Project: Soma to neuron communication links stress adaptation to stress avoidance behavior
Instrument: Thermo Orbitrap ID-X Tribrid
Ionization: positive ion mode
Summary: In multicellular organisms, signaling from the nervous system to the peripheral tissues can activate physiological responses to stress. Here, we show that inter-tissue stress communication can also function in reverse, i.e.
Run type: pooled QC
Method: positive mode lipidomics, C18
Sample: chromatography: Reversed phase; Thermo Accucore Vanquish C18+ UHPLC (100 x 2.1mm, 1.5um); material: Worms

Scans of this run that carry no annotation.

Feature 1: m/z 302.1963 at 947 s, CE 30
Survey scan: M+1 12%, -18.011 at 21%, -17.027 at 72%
61.2114	100

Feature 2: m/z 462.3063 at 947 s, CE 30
59.0603	52
88.1119	100
97.0649	45
109.1384	41
123.0800	51
166.8846	43
234.0093	43
412.2374	41

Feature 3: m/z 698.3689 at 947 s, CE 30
78.3093	85
84.3192	98
143.5825	78
152.0642	100
171.6428	92
291.2284	91
443.0264	99

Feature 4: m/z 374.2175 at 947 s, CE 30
88.1121	100
109.0902	67
132.0278	59
134.1636	63
207.8189	76

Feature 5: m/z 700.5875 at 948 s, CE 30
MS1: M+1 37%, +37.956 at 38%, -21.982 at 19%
78.5909	100
141.9715	92
426.3340	85
570.8018	89

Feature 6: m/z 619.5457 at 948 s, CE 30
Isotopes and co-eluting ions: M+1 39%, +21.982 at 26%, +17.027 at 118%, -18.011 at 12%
76.7511	13
81.0702	16
90.3063	13
178.5839	15
317.5234	15
619.5490	100

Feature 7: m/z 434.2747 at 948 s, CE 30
88.1119	100
95.6625	74
103.1852	77
115.4590	83
129.3640	71
185.3117	80
293.8920	80
351.9758	84

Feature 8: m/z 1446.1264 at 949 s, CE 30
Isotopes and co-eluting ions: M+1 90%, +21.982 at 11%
339.2894	53
340.2923	16
377.9568	10
378.2764	17
487.4258	8
575.5421	9
589.5549	100
590.5581	83
1047.7954	10

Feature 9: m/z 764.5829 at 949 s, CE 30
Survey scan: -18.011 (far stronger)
102.1275	100
120.9666	20
121.1028	11
169.9357	13
184.0734	83
185.0764	16
445.3291	20
633.9276	13

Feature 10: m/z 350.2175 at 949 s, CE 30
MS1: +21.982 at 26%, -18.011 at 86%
54.0133	78
72.1702	77
76.0115	64
113.5658	75
147.3322	100
152.2056	66
179.6950	69

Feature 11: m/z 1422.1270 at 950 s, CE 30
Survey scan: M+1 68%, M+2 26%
184.0745	37
209.1947	28
243.7487	28
551.5370	78
589.5555	100
632.2383	29
662.6124	30
1035.0073	33

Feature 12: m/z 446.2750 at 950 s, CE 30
64.1549	45
68.5545	35
80.2593	37
84.6375	36
88.1122	100
135.7214	35
186.5650	38
283.1284	44
297.5646	38

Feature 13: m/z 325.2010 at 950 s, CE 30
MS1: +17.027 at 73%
58.6422	84
90.4514	81
92.8286	85
147.5214	86
188.2392	100
297.1681	80

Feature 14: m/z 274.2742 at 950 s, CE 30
109.0661	18
135.0518	16
239.1275	38
241.7555	17
274.2741	100

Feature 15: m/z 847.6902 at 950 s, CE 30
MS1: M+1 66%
102.1274	100
125.9945	15
184.0733	47
605.5506	46

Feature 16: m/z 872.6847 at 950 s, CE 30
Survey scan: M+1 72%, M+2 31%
174.3490	4
184.0732	100
203.5117	3
279.4405	3
814.6473	5

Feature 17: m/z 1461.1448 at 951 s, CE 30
184.0734	8
293.2840	9
339.2896	40
350.1960	7
378.2769	10
589.5529	19
590.5556	10
605.5499	100
1348.7089	7

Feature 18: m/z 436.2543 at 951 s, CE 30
70.0735	9
71.0855	13
149.0233	100
211.2244	12

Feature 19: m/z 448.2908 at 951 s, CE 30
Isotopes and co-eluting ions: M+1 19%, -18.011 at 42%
59.0603	55
88.1120	100
179.9193	41
349.3614	36

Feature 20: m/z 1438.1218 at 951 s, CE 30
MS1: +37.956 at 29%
184.0734	47
271.8427	25
384.6852	25
551.5390	74
605.5483	100
660.4874	28
847.1720	28

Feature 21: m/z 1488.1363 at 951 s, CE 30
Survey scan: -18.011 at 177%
184.0732	100
233.9490	11
265.7956	10
339.2876	12
340.2971	12
599.6583	10
605.5525	33
606.5604	17
643.7443	11

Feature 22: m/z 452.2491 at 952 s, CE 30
88.2174	61
89.0596	100
101.0494	48
133.0864	84
139.2924	47

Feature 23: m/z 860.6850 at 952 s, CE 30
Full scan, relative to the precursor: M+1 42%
118.0780	8
165.1615	8
184.0734	100
226.0013	9
285.3025	10
409.7458	9
494.6630	10

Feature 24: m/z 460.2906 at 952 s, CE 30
59.0601	38
88.1120	78
97.9749	35
119.0854	39
126.0248	34
159.0649	100
193.0225	34
227.9161	35
258.3245	36
383.3179	45

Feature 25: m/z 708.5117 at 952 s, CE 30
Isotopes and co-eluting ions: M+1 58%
92.0748	12
130.8662	11
184.0312	10
195.9903	12
495.2667	99
551.3298	100
607.3890	68
663.4536	25

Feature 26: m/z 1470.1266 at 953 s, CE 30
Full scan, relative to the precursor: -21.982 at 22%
325.2738	17
339.2896	56
340.2956	15
363.2883	100
364.2929	31
378.2770	20
392.2927	34
436.2445	13
441.2682	12
624.1308	17
1067.2631	15

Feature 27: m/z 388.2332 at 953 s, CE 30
53.4216	22
66.6972	26
67.3218	22
72.4164	22
72.8323	25
88.1118	100
118.8627	23
124.4125	25
145.2138	22
287.6990	24

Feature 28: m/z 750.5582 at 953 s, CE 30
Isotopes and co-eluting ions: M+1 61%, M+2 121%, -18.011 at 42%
88.1119	100
438.5792	9
608.5599	15

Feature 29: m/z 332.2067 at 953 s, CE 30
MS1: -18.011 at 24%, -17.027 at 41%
75.9654	69
169.0862	100
178.5764	66

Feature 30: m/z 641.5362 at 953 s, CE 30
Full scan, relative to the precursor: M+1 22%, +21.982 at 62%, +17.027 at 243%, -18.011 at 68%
111.0438	100
277.1936	56
454.7870	62

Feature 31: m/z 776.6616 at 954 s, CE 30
86.0963	3
184.0733	100
185.0766	8
186.0777	5

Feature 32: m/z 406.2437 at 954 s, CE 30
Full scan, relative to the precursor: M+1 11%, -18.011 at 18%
52.6363	56
81.4990	64
107.0554	65
154.1033	64
397.2979	100

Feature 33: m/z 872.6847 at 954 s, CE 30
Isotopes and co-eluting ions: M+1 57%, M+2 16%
120.9141	4
138.8513	4
184.0733	100
185.0767	23
186.0780	5
648.1500	5
816.6488	6

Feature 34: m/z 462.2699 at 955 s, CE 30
58.0404	65
88.1122	100
102.1277	72
123.9530	74
163.9524	67

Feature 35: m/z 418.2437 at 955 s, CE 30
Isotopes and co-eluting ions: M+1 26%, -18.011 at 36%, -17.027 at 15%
88.1122	100
95.9179	80
104.8727	68
268.1888	74
271.9678	69
314.3259	80

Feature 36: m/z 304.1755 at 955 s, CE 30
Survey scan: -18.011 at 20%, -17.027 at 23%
51.2847	99
78.6310	90
98.4853	94
101.9619	82
105.2783	100
111.1995	86
143.5186	80
186.2960	91

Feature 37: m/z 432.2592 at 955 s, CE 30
88.1122	100
159.0662	39
220.9727	33
307.4733	28

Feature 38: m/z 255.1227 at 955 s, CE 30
56.7532	91
61.2373	94
66.4323	92
74.8267	100
116.1789	96

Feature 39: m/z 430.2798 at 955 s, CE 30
81.6609	61
88.1122	100
138.9445	65
166.7368	68
207.7084	64
302.9106	64

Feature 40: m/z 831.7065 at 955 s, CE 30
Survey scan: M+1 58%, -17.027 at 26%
112.1019	3
162.0101	3
184.0732	100
334.8195	4
484.3548	3
585.0767	3
638.3934	2
651.2725	3

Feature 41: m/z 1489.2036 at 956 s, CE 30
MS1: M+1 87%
184.0731	100
600.3907	3
773.6451	3

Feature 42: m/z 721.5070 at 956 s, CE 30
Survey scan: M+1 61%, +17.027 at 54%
134.3543	96
280.7736	89
407.7703	100

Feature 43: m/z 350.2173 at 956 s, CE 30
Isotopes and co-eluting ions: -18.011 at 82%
60.6554	69
61.8726	77
90.9860	83
120.9235	100

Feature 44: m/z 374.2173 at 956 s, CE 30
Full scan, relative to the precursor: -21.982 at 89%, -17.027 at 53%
88.1120	100
156.8936	69
219.9713	80
243.2771	73

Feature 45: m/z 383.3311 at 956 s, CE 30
53.0682	19
383.3286	100

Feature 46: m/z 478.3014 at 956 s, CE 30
63.5396	14
72.8458	12
78.7203	13
88.1119	100
225.8458	12
262.1560	12

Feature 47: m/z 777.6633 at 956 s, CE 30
86.0965	3
146.9822	2
184.0732	100
185.0767	21
186.0778	10

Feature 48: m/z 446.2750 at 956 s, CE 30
58.0292	47
88.1121	100
183.1193	50
284.1197	52

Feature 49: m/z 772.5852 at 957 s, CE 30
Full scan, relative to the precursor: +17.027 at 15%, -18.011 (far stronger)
86.0962	3
184.0734	100

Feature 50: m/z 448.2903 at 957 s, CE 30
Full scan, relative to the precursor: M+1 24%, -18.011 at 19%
67.0664	41
71.2196	35
88.1120	100
123.6952	33
151.4171	33
165.6678	36
169.3791	37

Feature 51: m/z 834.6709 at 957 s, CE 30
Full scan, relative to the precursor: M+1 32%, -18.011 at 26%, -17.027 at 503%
88.9050	11
113.9344	11
135.1262	12
152.1874	9
184.0731	100
219.7921	13
431.5002	12

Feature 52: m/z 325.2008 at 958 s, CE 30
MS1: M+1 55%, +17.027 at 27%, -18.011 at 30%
51.9102	91
65.0405	96
68.8821	100
101.0359	87
177.1989	89

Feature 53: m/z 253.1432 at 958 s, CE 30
54.5737	85
85.2554	92
189.3351	100
200.6016	94
236.8963	93

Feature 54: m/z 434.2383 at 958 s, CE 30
64.9796	47
88.1120	100
337.9392	46
381.0857	46
425.3116	51

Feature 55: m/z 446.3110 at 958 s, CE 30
59.0604	51
86.1044	46
88.1121	100
116.9340	43
126.9441	47
242.9781	42

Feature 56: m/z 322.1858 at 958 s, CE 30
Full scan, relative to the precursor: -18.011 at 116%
78.8937	91
93.0272	77
142.1134	72
163.8898	92
168.8163	90
221.8701	100
225.1548	87
233.9450	88

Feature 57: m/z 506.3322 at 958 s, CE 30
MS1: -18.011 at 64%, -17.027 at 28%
57.5406	70
67.7690	71
72.1757	71
88.1120	100
91.7132	64
91.7204	63
163.7690	61
318.9679	70
433.2243	76

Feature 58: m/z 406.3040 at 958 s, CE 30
51.9055	35
130.0972	40
250.2533	40
397.2975	100
406.3035	87

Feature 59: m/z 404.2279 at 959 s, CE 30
67.0797	39
74.0587	35
88.1122	100
316.8375	39

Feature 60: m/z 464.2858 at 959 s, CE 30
74.0963	100
204.9488	43
205.1330	51
320.0026	42

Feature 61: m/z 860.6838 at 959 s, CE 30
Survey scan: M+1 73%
104.9261	15
140.0169	19
184.0733	100
385.1358	15

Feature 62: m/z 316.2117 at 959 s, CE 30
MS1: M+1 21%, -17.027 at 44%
57.3475	74
62.6313	89
63.6014	93
110.3739	100
186.1766	78
200.3832	87
226.2140	84
316.2081	98

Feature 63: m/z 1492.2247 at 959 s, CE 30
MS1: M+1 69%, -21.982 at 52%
184.0732	86
503.5473	11
538.2757	9
612.5686	97
613.5712	16
736.5616	100
737.5660	17
795.6326	66

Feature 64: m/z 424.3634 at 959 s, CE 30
72.0428	87
117.8443	82
133.0869	100
414.7865	95

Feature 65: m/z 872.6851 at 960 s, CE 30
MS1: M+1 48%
97.9718	5
162.9194	5
184.0730	100
209.1093	5
225.2267	5
242.7395	5
308.7409	6
338.2338	5
378.0272	5
500.1166	6
506.0567	5
531.8265	5
549.5021	5
556.8599	5
709.4453	5
711.6437	5
824.6251	6
860.9857	5

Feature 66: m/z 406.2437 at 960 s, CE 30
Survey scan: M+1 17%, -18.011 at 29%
69.3956	83
83.3278	87
86.4392	90
111.9264	82
112.4003	84
117.0104	96
179.9576	82
204.5031	100

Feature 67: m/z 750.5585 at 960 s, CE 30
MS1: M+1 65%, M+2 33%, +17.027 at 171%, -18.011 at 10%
88.1120	100
114.1011	3
151.9615	4
186.0609	3
202.9754	3

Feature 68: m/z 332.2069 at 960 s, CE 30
63.0452	87
101.1238	100
167.1823	92
260.7617	90

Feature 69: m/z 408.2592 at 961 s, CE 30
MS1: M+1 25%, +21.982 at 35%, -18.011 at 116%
52.2781	92
68.3424	83
74.9456	80
96.3448	92
107.5789	91
126.4591	100
136.4366	98
402.6703	88

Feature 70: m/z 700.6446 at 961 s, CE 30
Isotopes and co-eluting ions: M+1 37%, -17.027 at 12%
113.8630	91
298.5395	78
390.3409	82
396.5841	100

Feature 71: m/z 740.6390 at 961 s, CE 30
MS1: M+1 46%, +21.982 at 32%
101.0961	78
148.8849	96
399.5666	84
599.5306	100

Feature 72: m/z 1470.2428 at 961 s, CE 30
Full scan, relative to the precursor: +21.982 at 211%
184.0734	100
212.0339	53
236.0209	59
1238.3127	55

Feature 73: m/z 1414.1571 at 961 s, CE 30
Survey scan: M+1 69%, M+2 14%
301.4652	85
508.6753	100
774.7937	80
1094.0040	89

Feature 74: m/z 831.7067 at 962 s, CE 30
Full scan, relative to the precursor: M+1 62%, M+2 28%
95.1065	11
184.0732	100
186.0793	11
250.2541	43
517.9391	14
603.5705	15
